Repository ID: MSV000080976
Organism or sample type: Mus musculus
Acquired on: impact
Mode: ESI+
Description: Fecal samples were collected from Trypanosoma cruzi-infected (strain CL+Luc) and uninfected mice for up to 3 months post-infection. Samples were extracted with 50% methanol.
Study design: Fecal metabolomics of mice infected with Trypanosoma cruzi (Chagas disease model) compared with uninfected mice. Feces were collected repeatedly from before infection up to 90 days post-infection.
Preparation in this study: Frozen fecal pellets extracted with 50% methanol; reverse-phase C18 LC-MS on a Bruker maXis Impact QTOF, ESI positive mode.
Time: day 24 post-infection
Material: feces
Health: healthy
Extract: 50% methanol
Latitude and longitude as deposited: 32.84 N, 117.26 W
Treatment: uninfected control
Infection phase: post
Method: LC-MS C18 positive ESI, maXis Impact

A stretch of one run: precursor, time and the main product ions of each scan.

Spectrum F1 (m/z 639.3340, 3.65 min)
116.0764(36) | 120.0867(26) | 187.1493(15) | 218.1072(29) | 236.1176(26) | 251.1438(22) | 263.1437(100) | 264.1469(17) | 265.1592(41) | 269.1542(18) | 279.1383(32) | 293.1544(34) | 295.1694(68) | 297.1488(16) | 313.1802(66) | 323.1644(51) | 331.1903(47) | 341.1748(37) | 359.1852(22) | 440.2218(24) | 470.2320(26) | 585.2944(17)

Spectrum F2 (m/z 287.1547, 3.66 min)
108.0506(2) | 156.0181(2) | 158.0641(2) | 215.1300(66) | 216.1340(7) | 287.1512(100)

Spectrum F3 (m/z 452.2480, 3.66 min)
86.1028(16) | 100.0817(31) | 110.0766(6) | 120.0867(11) | 126.0972(4) | 129.1079(3) | 136.0826(4) | 146.0869(100) | 147.0910(7) | 156.0705(8) | 159.0965(3) | 166.0907(4) | 169.1387(4) | 180.1071(3) | 201.1289(4) | 213.1649(7) | 215.1455(3) | 239.1806(3) | 241.1586(5) | 259.1699(20) | 260.1733(3) | 287.1623(3)

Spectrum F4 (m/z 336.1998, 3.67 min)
86.1029(65) | 87.1073(2) | 103.0607(5) | 104.0606(3) | 110.0773(4) | 116.0782(3) | 120.0865(100) | 121.0899(7) | 129.1063(3) | 130.0694(3) | 130.0915(2) | 131.0554(4) | 132.0881(3) | 143.1236(83) | 144.1270(7) | 146.0647(3) | 148.0835(3) | 149.0654(4) | 166.0909(17) | 167.0931(3) | 171.1178(5) | 177.1074(7)

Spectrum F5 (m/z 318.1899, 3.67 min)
84.0856(8) | 86.1028(18) | 95.0912(6) | 110.0768(6) | 120.0865(31) | 129.1081(7) | 130.0708(27) | 130.0919(8) | 132.0868(42) | 142.0717(12) | 144.0869(33) | 146.0667(5) | 147.1196(5) | 158.1232(7) | 159.0970(100) | 160.1010(13) | 162.0599(11) | 170.0652(23) | 201.1261(8) | 252.1965(6) | 282.0350(7) | 294.1890(6)

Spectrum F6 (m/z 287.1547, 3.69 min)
92.0555(2) | 110.0767(2) | 120.0879(2) | 143.0919(1) | 156.0174(2) | 157.0910(1) | 175.1155(2) | 215.1298(55) | 216.1337(5) | 285.1660(1) | 287.1507(100)

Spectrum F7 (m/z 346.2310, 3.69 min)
72.0873(4) | 85.0348(78) | 86.1029(20) | 95.0915(4) | 97.1067(7) | 107.0920(5) | 110.0777(10) | 111.1230(10) | 120.0864(12) | 121.1070(5) | 130.0914(5) | 139.1174(44) | 140.1191(4) | 144.1068(18) | 147.1218(4) | 157.1285(12) | 185.1667(4) | 241.1476(100) | 242.1523(12) | 287.1555(5) | 329.1199(4) | 346.2267(61)

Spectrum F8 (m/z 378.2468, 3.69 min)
70.0721(4) | 72.0878(16) | 86.1026(100) | 104.0588(8) | 110.0765(5) | 120.0862(57) | 121.0898(5) | 132.1078(7) | 166.0914(21) | 169.1395(7) | 172.1207(28) | 176.1120(16) | 185.1704(73) | 186.1749(7) | 187.1504(15) | 213.1644(8) | 217.1416(25) | 221.1336(7) | 229.1595(4) | 233.1529(5) | 265.1599(13) | 279.1765(5)

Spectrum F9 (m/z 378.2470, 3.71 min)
70.0720(6) | 72.0885(9) | 86.1029(49) | 110.0788(4) | 120.0865(100) | 121.0889(6) | 132.1075(6) | 159.0947(3) | 166.0912(8) | 169.1375(5) | 172.1218(9) | 176.1117(21) | 185.1699(22) | 186.0960(3) | 187.1498(22) | 188.0772(4) | 217.1389(11) | 221.1344(11) | 229.1603(8) | 233.1570(9) | 263.1429(6) | 265.1587(5)

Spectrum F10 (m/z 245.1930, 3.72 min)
79.0626(4) | 86.1027(100) | 87.1055(6) | 95.0935(5) | 105.0737(5) | 107.0902(11) | 110.0761(6) | 115.0575(5) | 117.0754(5) | 119.0909(4) | 121.1080(4) | 131.0919(5) | 132.1074(8) | 139.0818(4) | 141.0723(4) | 143.0908(6) | 145.1043(4) | 157.1060(5) | 163.1544(13) | 167.0912(3) | 167.1135(3) | 173.1355(4)

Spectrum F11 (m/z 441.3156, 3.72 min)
70.0724(16) | 72.0862(5) | 86.1027(12) | 110.0774(5) | 120.0864(12) | 136.0814(3) | 147.0490(5) | 159.0980(3) | 169.1398(5) | 173.1333(3) | 183.1553(7) | 185.1698(18) | 187.1494(5) | 197.1351(2) | 199.1826(3) | 205.1395(3) | 206.1221(9) | 213.1656(5) | 215.1425(4) | 225.0956(3) | 229.1593(100) | 230.1622(13)

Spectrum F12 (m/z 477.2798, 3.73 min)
86.1026(6) | 101.0767(3) | 116.0763(29) | 117.0800(2) | 120.0866(40) | 121.0891(4) | 142.1284(4) | 143.1238(3) | 187.1491(100) | 188.1525(12) | 215.1440(33) | 216.1476(5) | 263.1433(33) | 264.1473(6) | 354.2310(3) | 362.2105(3)

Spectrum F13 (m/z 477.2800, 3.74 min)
86.1029(7) | 101.0765(4) | 116.0765(31) | 120.0865(41) | 121.0899(4) | 142.1281(5) | 143.1240(3) | 187.1491(100) | 188.1523(12) | 215.1439(27) | 216.1472(4) | 263.1434(28) | 264.1462(5) | 354.2325(3)

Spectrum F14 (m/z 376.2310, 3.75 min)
70.0726(15) | 72.0880(5) | 86.1024(22) | 104.0597(7) | 110.0777(5) | 120.0865(100) | 121.0896(7) | 132.1083(4) | 137.0279(5) | 143.1233(5) | 149.0645(6) | 166.0911(5) | 169.1396(6) | 172.1202(12) | 183.1543(6) | 217.1416(21) | 219.1540(13) | 229.1592(8) | 263.1440(37) | 264.1462(6) | 279.1733(11) | 303.1466(9)

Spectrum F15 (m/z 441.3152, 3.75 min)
70.0713(26) | 86.1022(44) | 110.0765(22) | 120.0864(43) | 129.1076(11) | 136.0806(17) | 147.0500(13) | 157.1119(13) | 169.1394(93) | 183.1547(16) | 185.1695(41) | 197.1336(52) | 206.1223(40) | 213.1650(16) | 225.0965(16) | 229.1600(100) | 230.1583(15) | 245.1903(14) | 249.1317(11) | 251.1447(11) | 310.2176(13) | 422.1640(12)

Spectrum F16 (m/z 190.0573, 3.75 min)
89.0434(7) | 90.0488(3) | 116.0551(71) | 118.0691(3) | 126.0418(3) | 144.0503(100) | 145.0505(4) | 154.0467(3) | 162.0604(90) | 163.0652(8) | 190.0552(3)

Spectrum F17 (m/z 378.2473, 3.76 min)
70.0722(6) | 72.0875(9) | 86.1034(13) | 103.0607(3) | 104.0590(5) | 120.0864(100) | 121.0895(9) | 132.1079(3) | 137.0303(2) | 147.1226(5) | 149.0662(3) | 166.0916(2) | 172.1204(11) | 185.1698(6) | 187.1482(2) | 193.1280(7) | 217.1414(11) | 219.1544(12) | 220.1573(2) | 229.1576(3) | 263.1428(6) | 279.1747(10)

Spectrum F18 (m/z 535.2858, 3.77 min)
86.0658(5) | 86.1025(22) | 112.0814(5) | 116.0763(45) | 120.0862(49) | 121.0896(5) | 130.0924(11) | 132.0710(63) | 136.0817(14) | 159.0824(5) | 173.1337(7) | 225.1642(25) | 243.1739(10) | 245.1543(100) | 246.1573(13) | 253.1587(13) | 263.1438(65) | 264.1476(10) | 271.1711(5) | 273.1487(35) | 274.1518(7) | 279.1392(7)

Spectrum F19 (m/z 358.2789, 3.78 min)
84.0885(2) | 86.1029(100) | 87.1063(4) | 110.0775(4) | 120.0862(3) | 123.0488(4) | 130.0723(2) | 132.1064(6) | 147.1211(3) | 151.1166(2) | 191.0752(2) | 199.1857(36) | 200.1868(3) | 219.0673(2) | 227.1792(6) | 245.1905(17) | 271.0997(2) | 313.1125(3)

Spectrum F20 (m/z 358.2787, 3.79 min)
69.0774(2) | 86.1030(100) | 87.1060(6) | 96.0501(3) | 103.0611(3) | 105.0753(3) | 107.0909(2) | 109.1079(4) | 110.0772(4) | 120.0867(3) | 123.0492(3) | 130.0897(2) | 132.1078(4) | 133.1074(3) | 147.1216(2) | 199.1855(28) | 200.1889(3) | 227.1800(5) | 245.1909(14) | 313.1099(3)

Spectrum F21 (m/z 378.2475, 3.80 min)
70.0722(8) | 72.0883(27) | 86.1029(65) | 110.0768(7) | 120.0866(100) | 130.0708(9) | 132.0865(8) | 147.1203(8) | 159.0972(19) | 160.0997(10) | 166.0907(13) | 170.0649(10) | 172.1205(12) | 180.1055(8) | 185.1711(47) | 193.1269(7) | 213.1657(8) | 216.1174(6) | 219.1518(7) | 229.1589(13) | 263.1435(12) | 279.1729(17)

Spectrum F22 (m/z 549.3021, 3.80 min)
86.1030(7) | 100.0816(15) | 116.0764(33) | 120.0866(25) | 126.0968(4) | 144.1070(4) | 146.0868(100) | 147.0896(7) | 159.0971(7) | 213.1642(4) | 239.1797(23) | 240.1831(3) | 241.1582(6) | 257.1923(3) | 259.1696(71) | 260.1724(10) | 263.1436(52) | 264.1461(9) | 267.1747(10) | 287.1641(38) | 288.1678(5) | 434.2327(6)

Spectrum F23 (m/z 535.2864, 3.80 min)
86.1030(21) | 116.0763(37) | 120.0865(48) | 130.0920(14) | 132.0713(45) | 136.0808(10) | 157.1026(9) | 159.0950(9) | 166.0919(20) | 187.1491(100) | 188.1525(10) | 215.1438(49) | 223.1121(20) | 225.1642(25) | 243.1759(9) | 245.1541(83) | 246.1570(12) | 253.1590(12) | 263.1431(56) | 264.1465(10) | 273.1490(31) | 322.1802(12)

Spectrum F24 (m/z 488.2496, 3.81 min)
86.1030(74) | 108.0492(9) | 120.0860(31) | 122.0668(10) | 132.1065(14) | 138.0608(21) | 145.0685(14) | 159.0976(20) | 166.0553(100) | 167.0588(10) | 170.1231(10) | 197.1326(26) | 199.1854(45) | 200.1440(10) | 201.1278(15) | 215.1453(14) | 227.1797(23) | 243.1383(57) | 261.1473(11) | 273.1406(9) | 295.1700(12) | 488.2434(22)

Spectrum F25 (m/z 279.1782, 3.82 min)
86.1027(98) | 107.0565(10) | 110.0783(11) | 120.0865(100) | 121.0889(11) | 146.0679(12) | 147.1183(7) | 159.1253(7) | 163.1543(7) | 166.0926(29) | 182.0589(6)

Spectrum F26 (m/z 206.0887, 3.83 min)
118.0702(4) | 128.0551(31) | 129.0543(2) | 132.0499(12) | 146.0656(100) | 147.0690(7)

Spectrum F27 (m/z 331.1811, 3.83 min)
86.1032(3) | 110.0749(2) | 120.0862(3) | 133.1057(2) | 159.1228(2) | 161.1026(2) | 201.1167(2) | 211.1534(2) | 241.2018(2) | 251.1837(4) | 259.1555(100) | 260.1586(10) | 261.1596(2) | 269.1941(7) | 287.2041(4) | 331.1766(93)

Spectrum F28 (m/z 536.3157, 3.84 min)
86.1021(28) | 116.0767(49) | 120.0869(65) | 130.0913(25) | 132.0712(60) | 136.0810(19) | 166.0912(10) | 187.1494(55) | 215.1442(30) | 223.1119(15) | 225.1638(17) | 243.0932(8) | 243.1399(11) | 243.1731(12) | 245.1537(100) | 246.1573(11) | 253.1597(8) | 263.1436(65) | 264.1472(9) | 265.1229(8) | 273.1479(34) | 293.1163(9)

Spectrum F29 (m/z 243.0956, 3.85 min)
103.0599(5) | 116.0555(3) | 118.0704(6) | 130.0702(9) | 145.0813(19) | 146.0842(2) | 157.0685(6) | 170.0766(27) | 171.0791(2) | 172.0921(100) | 173.0949(9) | 190.1016(5) | 197.0869(3) | 198.0710(82) | 199.0747(10) | 200.0864(13) | 216.0811(66) | 217.0843(6) | 243.0922(60)

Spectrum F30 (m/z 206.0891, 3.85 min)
118.0703(4) | 128.0550(28) | 129.0541(3) | 132.0501(13) | 146.0655(100) | 147.0685(7)

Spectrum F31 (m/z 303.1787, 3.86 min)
81.0768(7) | 86.1012(6) | 91.0596(6) | 93.0747(6) | 96.0872(10) | 105.0765(7) | 109.1080(8) | 111.0857(8) | 120.0874(10) | 121.0690(6) | 121.0985(6) | 124.0816(36) | 130.0704(6) | 134.1034(5) | 138.0974(8) | 145.1053(6) | 146.0640(7) | 180.1070(100) | 215.0811(5) | 229.1401(6) | 255.1169(7) | 257.1304(7)

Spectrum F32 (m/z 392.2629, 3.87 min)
84.0869(5) | 86.1027(100) | 87.1061(6) | 110.0764(9) | 119.0914(5) | 120.0865(19) | 121.1063(5) | 130.0701(14) | 131.0761(5) | 132.0853(13) | 144.0860(8) | 156.0856(6) | 159.0974(52) | 160.1003(10) | 166.0919(11) | 170.0629(8) | 180.1076(13) | 188.0742(12) | 199.1846(49) | 201.1286(6) | 245.0986(7) | 279.1733(6)

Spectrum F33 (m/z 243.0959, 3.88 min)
103.0603(6) | 110.0777(7) | 118.0722(3) | 130.0688(5) | 131.0732(5) | 137.1041(3) | 145.0809(15) | 157.0683(6) | 170.0766(21) | 171.0768(4) | 172.0918(100) | 173.0959(7) | 190.0991(3) | 197.0899(3) | 198.0397(3) | 198.0706(58) | 199.0715(13) | 200.0857(11) | 216.0517(4) | 216.0812(59) | 217.0839(3) | 225.0795(4)

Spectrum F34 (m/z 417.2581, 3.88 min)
72.0881(26) | 86.1026(96) | 120.0859(22) | 125.0766(10) | 127.0914(10) | 130.0704(11) | 136.0817(11) | 143.1238(75) | 144.0857(11) | 146.0642(19) | 159.0974(70) | 170.0659(23) | 171.1173(19) | 185.1709(36) | 188.0761(100) | 189.0774(19) | 205.1027(35) | 229.1593(15) | 245.1903(13) | 301.1581(19) | 318.1846(14) | 415.2682(15)

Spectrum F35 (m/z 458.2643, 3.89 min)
86.1031(70) | 110.0765(21) | 116.0767(23) | 120.0859(40) | 130.0682(14) | 132.0867(15) | 136.0449(42) | 136.0812(22) | 142.0910(14) | 143.1230(19) | 159.0969(100) | 175.1238(22) | 187.1134(53) | 187.1494(46) | 199.1855(36) | 215.1451(18) | 227.1778(15) | 229.1602(41) | 230.1290(18) | 272.1393(16) | 272.1808(23) | 303.1404(23)

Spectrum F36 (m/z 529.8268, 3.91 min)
70.0724(22) | 86.1027(100) | 110.0774(36) | 116.0758(29) | 120.0863(81) | 130.0922(21) | 155.0865(42) | 156.0848(23) | 173.1331(24) | 199.1850(84) | 201.1279(23) | 206.1217(21) | 227.1804(62) | 229.1582(27) | 243.1388(20) | 302.1523(37) | 305.0991(22) | 431.1961(35) | 502.2295(25) | 526.2023(33) | 527.2029(99) | 528.1996(61)

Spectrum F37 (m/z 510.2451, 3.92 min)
86.1018(75) | 110.0770(55) | 120.0866(100) | 136.0815(67) | 159.0959(25) | 159.1190(29) | 184.0779(22) | 185.1705(22) | 187.1494(22) | 197.1343(25) | 201.1291(41) | 215.1378(47) | 229.1248(32) | 229.1582(32) | 260.0612(36) | 273.1715(33) | 279.1754(23) | 331.2145(33) | 357.2288(80) | 358.2361(20) | 376.1404(35) | 434.1877(21)

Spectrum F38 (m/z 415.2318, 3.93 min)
72.0877(10) | 86.1038(8) | 107.0549(26) | 110.0767(4) | 120.0862(11) | 127.0922(5) | 137.0654(68) | 138.0679(6) | 143.1248(5) | 149.0658(11) | 159.0966(14) | 179.0756(12) | 220.1382(100) | 221.1409(15) | 237.1643(56) | 238.1689(7) | 250.1482(81) | 251.1523(13) | 267.1750(56) | 268.1781(8) | 413.2546(5) | 415.2265(9)

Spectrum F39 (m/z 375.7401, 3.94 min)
70.0728(4) | 84.0874(4) | 86.1030(9) | 103.0595(4) | 107.0916(3) | 110.0766(5) | 120.0865(60) | 121.0898(7) | 129.1077(22) | 131.0912(3) | 147.1213(3) | 159.0970(5) | 170.0647(5) | 189.0954(3) | 201.1270(3) | 228.1794(3) | 233.1728(4) | 263.1441(24) | 264.1503(4) | 303.1817(100) | 304.1859(14) | 305.1883(3)

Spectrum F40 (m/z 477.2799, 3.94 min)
70.0721(4) | 86.1031(17) | 101.0774(6) | 110.0762(5) | 116.0761(33) | 120.0869(58) | 121.0910(6) | 136.0822(4) | 142.1297(7) | 169.1365(9) | 173.1324(7) | 183.1529(4) | 185.1692(6) | 187.1490(100) | 188.1528(13) | 197.1355(4) | 201.1269(5) | 215.1442(34) | 229.1606(4) | 263.1439(33) | 264.1478(5) | 345.1941(9)

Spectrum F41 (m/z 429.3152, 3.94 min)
86.1027(100) | 110.0775(21) | 120.0865(21) | 132.1060(7) | 136.0845(7) | 137.0660(5) | 157.1386(72) | 158.1436(8) | 180.1064(59) | 181.1092(21) | 185.0988(5) | 185.1337(33) | 186.1386(5) | 199.1873(13) | 201.1286(7) | 223.1584(5) | 227.1817(6) | 236.1335(5) | 245.1901(23) | 269.1684(5) | 309.0852(7) | 427.2336(21)

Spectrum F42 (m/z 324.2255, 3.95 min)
86.1026(33) | 91.0601(25) | 93.0762(11) | 105.0757(40) | 107.0547(10) | 107.0910(14) | 109.0709(20) | 119.0912(18) | 121.1070(10) | 129.0757(10) | 131.0909(52) | 132.1062(17) | 133.1064(100) | 134.1107(9) | 147.0863(11) | 147.1221(40) | 149.1012(36) | 151.0807(19) | 151.1164(14) | 157.1066(13) | 175.1158(23) | 193.1273(15)

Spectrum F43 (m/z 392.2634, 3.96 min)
81.0759(4) | 86.1028(77) | 93.0763(5) | 109.1067(5) | 110.0768(7) | 120.0867(100) | 121.0892(7) | 121.1060(5) | 149.0660(5) | 151.0807(5) | 159.0953(5) | 166.0919(7) | 175.0798(6) | 180.1073(6) | 199.1850(28) | 233.1696(10) | 279.1740(22) | 342.2461(6) | 359.2744(7) | 360.2574(5) | 375.2665(5) | 377.2838(14)

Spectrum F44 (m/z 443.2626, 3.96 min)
72.0883(2) | 86.1030(6) | 107.0549(15) | 110.0756(3) | 120.0871(9) | 130.1284(24) | 136.0821(3) | 137.0652(4) | 149.0653(5) | 173.1341(5) | 180.0522(2) | 180.1068(2) | 201.1289(4) | 206.1223(100) | 207.1250(14) | 277.1920(6) | 278.1796(24) | 279.1819(3) | 295.2055(33) | 296.2073(6) | 441.2513(2) | 443.2589(6)

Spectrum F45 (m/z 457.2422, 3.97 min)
70.0729(9) | 86.1032(19) | 107.0547(21) | 110.0771(8) | 120.0865(8) | 126.0970(30) | 143.1233(15) | 144.1068(26) | 180.1060(9) | 183.1541(13) | 187.1474(7) | 199.1851(8) | 206.1220(100) | 207.1256(14) | 211.1500(6) | 229.1598(28) | 230.1613(6) | 251.1451(7) | 291.1751(13) | 292.1586(22) | 309.1844(40) | 310.1876(8)

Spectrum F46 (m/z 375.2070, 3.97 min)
86.1033(3) | 107.0935(2) | 110.0767(4) | 120.0866(10) | 121.1060(3) | 129.1074(3) | 130.0725(2) | 132.0876(2) | 135.1233(4) | 145.1045(2) | 159.0975(7) | 170.0660(3) | 195.1404(2) | 263.1441(2) | 303.1815(100) | 304.1864(13) | 317.1977(2) | 375.2026(79)

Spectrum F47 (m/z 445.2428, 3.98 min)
72.0873(5) | 137.0651(63) | 138.0687(6) | 179.0754(12) | 206.1225(5) | 250.1483(100) | 251.1514(17) | 267.1745(76) | 268.1776(12) | 445.2362(9)

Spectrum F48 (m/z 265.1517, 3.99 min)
91.0612(7) | 97.0356(9) | 105.0763(7) | 107.0915(7) | 111.0493(8) | 117.0750(9) | 119.0900(10) | 123.0855(22) | 125.1013(8) | 141.0959(13) | 145.0695(9) | 145.1080(9) | 147.0865(11) | 149.1017(7) | 151.0816(7) | 159.1222(12) | 165.0967(12) | 167.1117(100) | 201.1315(15) | 219.1424(7) | 229.1266(8) | 247.1380(9)

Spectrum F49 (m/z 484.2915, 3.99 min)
86.1031(13) | 107.0550(10) | 110.0768(20) | 114.0977(5) | 120.0866(8) | 136.0804(7) | 156.0821(15) | 159.0955(5) | 171.1543(5) | 180.1077(6) | 206.1222(100) | 207.1254(12) | 215.1424(5) | 243.1404(5) | 277.1941(18) | 318.2211(44) | 319.2132(13) | 336.2316(41) | 337.2359(8) | 438.2965(11) | 439.2997(6) | 482.2880(13)

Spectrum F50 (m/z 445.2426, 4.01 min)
72.0877(8) | 137.0650(76) | 138.0683(7) | 179.0752(14) | 250.1482(100) | 251.1516(17) | 267.1745(66) | 268.1778(11) | 445.2366(7)

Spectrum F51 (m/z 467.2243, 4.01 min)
86.1031(2) | 101.0781(1) | 110.0772(11) | 111.0795(1) | 120.0854(1) | 137.0648(1) | 142.1275(1) | 143.1248(1) | 156.0820(12) | 157.0850(1) | 187.1492(7) | 215.1437(2) | 229.1596(2) | 231.0903(1) | 242.0975(1) | 243.1381(1) | 244.1018(1) | 258.1170(1) | 348.2090(1) | 450.3002(1) | 452.1931(3) | 467.2177(100)

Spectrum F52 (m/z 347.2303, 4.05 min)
105.0759(5) | 107.0924(3) | 119.0918(3) | 131.0919(3) | 133.1076(4) | 145.1062(8) | 147.1227(6) | 151.0815(3) | 157.1050(5) | 159.1223(7) | 161.1383(5) | 171.1214(3) | 173.1369(7) | 185.1364(3) | 217.1259(4) | 228.0513(8) | 253.2002(3) | 273.1713(100) | 274.1750(13) | 311.2028(4) | 329.2155(6) | 345.1920(69)

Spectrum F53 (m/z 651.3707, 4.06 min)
116.0764(17) | 212.1326(17) | 229.1597(25) | 261.1648(16) | 264.1273(62) | 282.1375(41) | 311.1794(49) | 339.1738(35) | 341.1897(66) | 342.1926(15) | 359.2004(100) | 360.2034(24) | 369.1845(43) | 377.2097(33) | 387.1948(59) | 388.1987(15) | 395.2214(14) | 405.2057(25) | 452.2567(29) | 482.2688(30) | 500.2786(27) | 597.3295(16)

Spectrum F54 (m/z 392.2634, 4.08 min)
86.1034(39) | 120.0865(100) | 121.0904(12) | 121.1072(8) | 137.0653(45) | 149.0652(15) | 151.0443(15) | 161.0651(11) | 178.0667(8) | 191.0758(10) | 199.1880(8) | 203.0753(9) | 219.0726(11) | 233.1700(28) | 253.0882(10) | 285.1157(26) | 295.1087(8) | 327.1275(25) | 328.1291(7) | 342.2478(9) | 359.2726(10) | 377.2836(9)

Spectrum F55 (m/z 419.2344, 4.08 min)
86.1029(3) | 110.0783(2) | 120.0859(3) | 126.0294(3) | 136.0810(2) | 137.0663(2) | 159.1007(3) | 162.0598(4) | 167.0759(12) | 173.0679(2) | 181.0554(7) | 193.1004(2) | 208.0797(5) | 289.1689(3) | 347.2076(100) | 348.2105(19)

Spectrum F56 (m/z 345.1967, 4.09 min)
273.1714(100) | 274.1757(11) | 345.1921(86)

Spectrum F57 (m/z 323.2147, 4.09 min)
59.0576(6) | 85.0710(7) | 95.0916(7) | 103.0808(28) | 109.1078(6) | 110.0783(6) | 120.0869(8) | 131.0761(100) | 132.0807(7) | 133.1066(12) | 138.0966(9) | 147.0491(9) | 147.1220(6) | 148.0803(16) | 149.0864(9) | 150.0929(6) | 160.0803(6) | 166.0898(8) | 167.0941(6) | 195.0894(11) | 196.1012(10) | 220.1741(12)

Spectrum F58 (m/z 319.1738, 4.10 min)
106.0707(8) | 120.0871(3) | 124.0812(6) | 132.0856(5) | 134.0654(20) | 135.0731(9) | 136.0805(5) | 138.0978(2) | 148.0811(100) | 149.0855(12) | 150.0961(3) | 166.0914(65) | 167.0949(6) | 176.0758(17) | 177.0805(3) | 178.0899(2) | 194.0863(72) | 195.0897(6) | 231.1543(4) | 259.1473(5) | 273.1651(3)

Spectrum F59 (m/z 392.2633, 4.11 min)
86.1028(31) | 93.0750(9) | 107.0900(8) | 110.0777(7) | 120.0858(100) | 121.0915(10) | 121.1061(9) | 135.1226(7) | 137.0655(17) | 151.0451(7) | 159.0833(6) | 173.1010(7) | 175.0797(9) | 179.0806(7) | 233.1709(22) | 241.1618(6) | 245.1915(10) | 271.1712(11) | 342.2458(9) | 344.1177(11) | 359.2720(7) | 377.2833(10)

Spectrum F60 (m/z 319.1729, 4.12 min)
105.0766(5) | 106.0712(8) | 108.0867(3) | 119.0903(4) | 120.0872(3) | 124.0824(5) | 131.0759(4) | 134.0652(28) | 135.0736(10) | 145.1054(3) | 147.1198(3) | 148.0812(100) | 149.0857(14) | 159.1205(5) | 166.0912(60) | 167.0960(4) | 173.1394(4) | 176.0753(15) | 194.0857(58) | 195.0920(5) | 231.1511(4) | 259.1523(7)

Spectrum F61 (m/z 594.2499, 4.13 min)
126.0275(15) | 159.1225(3) | 199.1533(5) | 208.0683(12) | 209.1371(5) | 213.1681(5) | 227.1478(12) | 227.1840(5) | 241.1989(3) | 319.2454(13) | 320.2486(3) | 335.2407(9) | 337.2564(44) | 338.2594(9) | 352.1600(4) | 460.2541(8) | 462.2696(100) | 463.2733(22) | 464.2709(4) | 478.2645(10) | 479.2685(3) | 480.2789(12)

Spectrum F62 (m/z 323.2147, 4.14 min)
59.0575(7) | 81.0774(3) | 85.0720(6) | 86.1023(5) | 91.0592(5) | 93.0759(3) | 103.0818(36) | 105.0743(8) | 107.0938(5) | 111.0856(3) | 117.0768(3) | 119.0912(6) | 121.1066(3) | 131.0758(100) | 132.0820(7) | 133.1067(12) | 145.1064(7) | 147.1226(6) | 149.0996(7) | 157.1057(3) | 161.1393(3) | 175.1172(4)

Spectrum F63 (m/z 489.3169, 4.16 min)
70.0727(2) | 86.1023(29) | 110.0772(2) | 116.0764(24) | 120.0866(50) | 121.0918(3) | 147.1215(3) | 175.1162(3) | 182.0841(3) | 184.0785(3) | 199.1840(7) | 227.1785(5) | 229.1596(23) | 233.1689(100) | 234.1737(15) | 235.1765(2) | 261.1635(47) | 262.1674(9) | 279.1733(3) | 345.1492(5) | 349.1396(3) | 403.2315(3)
